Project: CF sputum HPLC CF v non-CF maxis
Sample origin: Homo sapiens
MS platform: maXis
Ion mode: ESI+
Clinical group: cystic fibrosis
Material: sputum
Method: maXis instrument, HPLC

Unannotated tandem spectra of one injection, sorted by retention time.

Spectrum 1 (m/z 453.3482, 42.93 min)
moz:49.9974, ab:46; moz:51.9921, ab:50; moz:156.1065, ab:60; moz:179.8543, ab:62; moz:186.8806, ab:46; moz:187.0372, ab:999; moz:188.0419, ab:128; moz:189.0403, ab:39; moz:190.0877, ab:46; moz:205.0476, ab:78; moz:316.1659, ab:44; moz:329.1428, ab:44

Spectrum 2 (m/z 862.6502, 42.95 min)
moz:250.1773, ab:22; moz:252.2666, ab:26; moz:264.2684, ab:456; moz:265.2718, ab:104; moz:282.2796, ab:35; moz:490.5004, ab:39; moz:502.4962, ab:140; moz:503.4981, ab:66; moz:504.5105, ab:36; moz:520.5082, ab:999; moz:521.5132, ab:379; moz:522.5131, ab:108; moz:538.5242, ab:24; moz:682.5633, ab:21; moz:844.6144, ab:70; moz:845.6174, ab:35; moz:846.6205, ab:22

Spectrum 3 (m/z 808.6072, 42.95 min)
moz:111.1156, ab:101; moz:146.9807, ab:999; moz:147.9844, ab:84; moz:184.0729, ab:966; moz:185.0783, ab:155; moz:203.1833, ab:88; moz:227.9464, ab:88; moz:294.1677, ab:96; moz:361.2708, ab:164; moz:362.9316, ab:84; moz:393.2883, ab:88; moz:398.2996, ab:88; moz:441.2302, ab:84; moz:502.3366, ab:109; moz:525.3281, ab:92; moz:603.5162, ab:84; moz:625.3383, ab:92; moz:625.5143, ab:717; moz:626.5223, ab:239; moz:742.5310, ab:105; moz:742.5797, ab:155; moz:747.4821, ab:181; moz:749.5074, ab:608; moz:750.5091, ab:302; moz:750.6326, ab:134; moz:751.5230, ab:222; moz:772.1808, ab:84; moz:805.5725, ab:105

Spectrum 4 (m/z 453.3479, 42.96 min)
moz:187.0368, ab:999; moz:188.0407, ab:135; moz:189.0420, ab:101; moz:205.0507, ab:52; moz:285.2647, ab:34; moz:384.2956, ab:38; moz:385.3409, ab:34

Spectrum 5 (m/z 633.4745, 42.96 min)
moz:95.0095, ab:202; moz:133.0882, ab:202; moz:151.1096, ab:202; moz:158.9649, ab:414; moz:226.9521, ab:999; moz:227.9524, ab:202; moz:264.2824, ab:192; moz:294.9423, ab:282; moz:343.2311, ab:222; moz:362.9201, ab:293; moz:383.3569, ab:232; moz:405.2923, ab:182; moz:411.3484, ab:212; moz:439.3717, ab:232; moz:533.2729, ab:192; moz:569.3811, ab:202; moz:630.4845, ab:242; moz:631.1705, ab:797; moz:631.4651, ab:141

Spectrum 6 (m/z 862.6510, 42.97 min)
moz:252.2697, ab:57; moz:264.2680, ab:500; moz:265.2722, ab:114; moz:266.2744, ab:23; moz:282.2786, ab:76; moz:283.2826, ab:25; moz:490.4962, ab:39; moz:502.4966, ab:157; moz:503.4992, ab:76; moz:504.5133, ab:34; moz:520.5089, ab:999; moz:521.5121, ab:450; moz:522.5178, ab:64; moz:682.5596, ab:24; moz:844.6253, ab:49; moz:845.6117, ab:26

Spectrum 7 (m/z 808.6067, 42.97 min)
moz:125.0016, ab:69; moz:146.9821, ab:891; moz:184.0735, ab:999; moz:221.1805, ab:76; moz:293.2715, ab:62; moz:346.2024, ab:72; moz:361.2715, ab:122; moz:389.3435, ab:66; moz:393.2982, ab:59; moz:465.2381, ab:62; moz:469.2789, ab:66; moz:507.3484, ab:76; moz:528.3304, ab:62; moz:599.5190, ab:62; moz:603.5267, ab:79; moz:604.5344, ab:125; moz:625.5131, ab:276; moz:626.5145, ab:283; moz:627.5268, ab:72; moz:665.5743, ab:66; moz:749.5060, ab:743; moz:749.6522, ab:66; moz:750.5096, ab:194; moz:751.4968, ab:89; moz:771.7110, ab:62; moz:805.5640, ab:102; moz:805.6459, ab:62; moz:806.5821, ab:122

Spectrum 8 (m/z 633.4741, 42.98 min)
moz:101.0559, ab:170; moz:157.0692, ab:170; moz:158.9668, ab:410; moz:210.0789, ab:155; moz:226.9496, ab:999; moz:228.0153, ab:155; moz:268.2726, ab:178; moz:294.9387, ab:217; moz:310.2687, ab:155; moz:383.3185, ab:139; moz:405.2986, ab:139; moz:430.3605, ab:147; moz:433.3269, ab:224; moz:434.3372, ab:271; moz:468.4203, ab:139; moz:496.4142, ab:178; moz:561.3022, ab:155; moz:631.1700, ab:333; moz:631.4514, ab:108; moz:631.5352, ab:116

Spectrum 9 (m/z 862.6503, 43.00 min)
moz:256.2661, ab:25; moz:264.2686, ab:457; moz:265.2729, ab:98; moz:282.2795, ab:50; moz:490.4967, ab:34; moz:502.4993, ab:185; moz:503.5034, ab:52; moz:504.5181, ab:29; moz:520.5076, ab:999; moz:521.5117, ab:355; moz:522.5162, ab:95; moz:844.6196, ab:86; moz:845.6136, ab:42

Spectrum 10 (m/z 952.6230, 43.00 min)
moz:66.0121, ab:75; moz:137.1066, ab:66; moz:190.0438, ab:78; moz:225.0387, ab:44; moz:250.1867, ab:63; moz:264.2694, ab:66; moz:453.3310, ab:81; moz:454.3359, ab:72; moz:468.3405, ab:63; moz:697.5183, ab:75; moz:883.1126, ab:66; moz:884.6046, ab:999; moz:885.6090, ab:689; moz:886.6124, ab:132; moz:906.6013, ab:175; moz:907.5858, ab:81

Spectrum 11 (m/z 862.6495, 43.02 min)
moz:252.2707, ab:23; moz:264.2686, ab:452; moz:265.2712, ab:98; moz:282.2804, ab:58; moz:490.4994, ab:47; moz:502.4969, ab:173; moz:503.5054, ab:55; moz:504.5078, ab:31; moz:520.5085, ab:999; moz:521.5131, ab:292; moz:522.5133, ab:85; moz:539.5267, ab:24; moz:844.6140, ab:46; moz:845.6186, ab:34

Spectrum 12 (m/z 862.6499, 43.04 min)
moz:264.2690, ab:469; moz:265.2716, ab:93; moz:282.2791, ab:96; moz:490.4976, ab:26; moz:502.4970, ab:169; moz:502.5524, ab:27; moz:503.5013, ab:60; moz:504.5138, ab:41; moz:520.5073, ab:999; moz:521.5104, ab:393; moz:522.5125, ab:67; moz:538.5219, ab:27; moz:844.6147, ab:40
